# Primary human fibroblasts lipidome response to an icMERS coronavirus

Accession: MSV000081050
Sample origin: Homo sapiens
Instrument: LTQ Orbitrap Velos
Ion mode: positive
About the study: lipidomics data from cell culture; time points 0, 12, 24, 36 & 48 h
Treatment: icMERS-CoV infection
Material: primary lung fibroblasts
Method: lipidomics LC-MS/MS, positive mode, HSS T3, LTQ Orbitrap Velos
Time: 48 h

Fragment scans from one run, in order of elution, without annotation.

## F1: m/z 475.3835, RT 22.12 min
419.351 10000 / 457.379 9531 / 363.363 2656 / 459.315 2505 / 458.324 2406 / 415.217 2096 / 389.306 1490 / 439.428 1448 / 376.240 1388 / 364.273 1283 / 401.251 1102 / 431.005 1096 / 347.298 1000 / 417.099 945 / 345.315 879 / 390.095 862 / 193.181 746 / 432.275 665 / 444.768 648 / 412.358 633 / 391.348 610 / 433.430 609 / 287.278 572 / 399.462 563 / 293.220 562 / 387.129 505 / 321.032 500 / 372.363 499

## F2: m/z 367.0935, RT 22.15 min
349.308 10000 / 128.954 6247 / 123.117 4684 / 137.095 3918 / 311.160 3385 / 352.686 3268 / 184.963 3253 / 156.034 3082 / 266.882 2992 / 107.847 2757 / 119.905 2557

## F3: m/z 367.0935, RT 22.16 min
349.287 10000 / 309.034 7900 / 340.090 2607 / 299.320 950 / 348.398 878 / 311.184 872 / 331.385 731 / 339.354 587 / 265.263 479 / 325.285 468 / 155.161 442 / 223.090 419 / 109.080 410 / 323.145 409 / 281.300 405 / 225.248 386 / 95.087 355 / 350.388 347 / 163.095 338 / 324.384 327 / 269.207 325 / 165.215 305 / 203.158 302 / 267.291 301

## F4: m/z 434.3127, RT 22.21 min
416.234 10000 / 417.266 7485 / 323.053 6426 / 321.001 3660 / 210.883 2484 / 434.318 2247 / 349.041 1752 / 296.180 1692 / 169.011 1611 / 209.113 1383 / 398.357 1376 / 374.233 1312 / 376.355 1293 / 389.277 1247 / 380.678 1193 / 393.192 1139 / 407.120 1072 / 324.943 1052 / 375.402 1051 / 362.925 989 / 305.338 927 / 391.873 838 / 162.954 798 / 208.079 786 / 238.271 783 / 294.331 748 / 353.170 693 / 361.948 688

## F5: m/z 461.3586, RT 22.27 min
418.407 10000 / 443.353 7285 / 444.288 3860 / 376.367 2688 / 417.716 2502 / 452.919 2386 / 387.266 1575 / 416.788 1348 / 401.253 1340 / 403.299 1311 / 374.345 1251 / 335.272 1182 / 420.268 1166 / 341.254 1071 / 349.210 917 / 419.400 897 / 405.353 847 / 400.262 773 / 377.339 754 / 141.087 687 / 385.346 670 / 433.260 619 / 404.196 573 / 195.192 559 / 303.366 518 / 85.085 516 / 263.254 499 / 427.512 478

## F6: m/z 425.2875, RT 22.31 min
407.317 10000 / 408.338 9109 / 384.841 8964 / 243.240 3584 / 365.397 3470 / 284.815 2674 / 380.469 2573 / 322.347 1831 / 351.282 1704 / 369.230 1254 / 364.055 1222 / 293.247 1180 / 367.331 1168 / 321.120 1162 / 361.325 1095 / 399.161 1027 / 295.230 975 / 379.282 929 / 416.783 928 / 378.347 776 / 341.115 775 / 294.264 734 / 303.338 726 / 257.199 707 / 385.698 703 / 267.208 690 / 252.171 678 / 397.449 669

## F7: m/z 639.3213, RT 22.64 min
611.443 10000 / 583.356 2427 / 369.236 1133 / 621.415 479 / 433.289 359

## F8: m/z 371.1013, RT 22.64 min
286.010 10000 / 356.069 8311 / 283.262 4197 / 285.011 2336 / 228.901 1889 / 267.999 1745 / 128.953 1484 / 110.030 1373 / 253.122 1235 / 126.857 1176 / 120.135 1162 / 344.988 1110 / 210.891 1063

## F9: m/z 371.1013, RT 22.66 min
356.093 10000 / 355.249 2075 / 327.391 727 / 354.318 705 / 283.295 383 / 260.274 368 / 326.766 344

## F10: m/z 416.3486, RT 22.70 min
399.317 10000 / 398.355 7593 / 332.088 3203 / 371.384 2800 / 381.262 2751 / 353.428 2148 / 368.244 1599 / 177.078 1459 / 361.211 1329 / 372.154 1255 / 276.057 1227 / 297.230 1063 / 400.242 1055 / 223.146 986 / 247.179 969 / 143.034 919 / 331.069 888 / 267.181 853 / 339.399 811 / 226.172 807 / 363.252 800 / 375.200 776 / 285.099 742 / 269.012 731 / 342.190 693 / 369.285 690 / 123.051 666 / 374.334 649

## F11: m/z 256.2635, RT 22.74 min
238.199 10000 / 239.193 8882 / 196.093 4976 / 220.181 3252 / 200.091 2163 / 96.091 1316 / 228.118 1302 / 171.099 1143 / 99.957 1016 / 157.149 999 / 196.936 999 / 214.107 980 / 170.107 942 / 193.032 791 / 153.086 755 / 129.026 659 / 98.118 629 / 182.074 558 / 214.938 516 / 169.135 410

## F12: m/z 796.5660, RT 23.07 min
481.379 10000 / 599.477 3108 / 399.245 1786 / 482.512 1030 / 721.511 1021 / 600.422 972 / 737.595 644 / 778.896 550 / 788.156 381 / 400.250 366 / 499.480 358 / 736.634 353 / 711.243 351 / 198.141 304
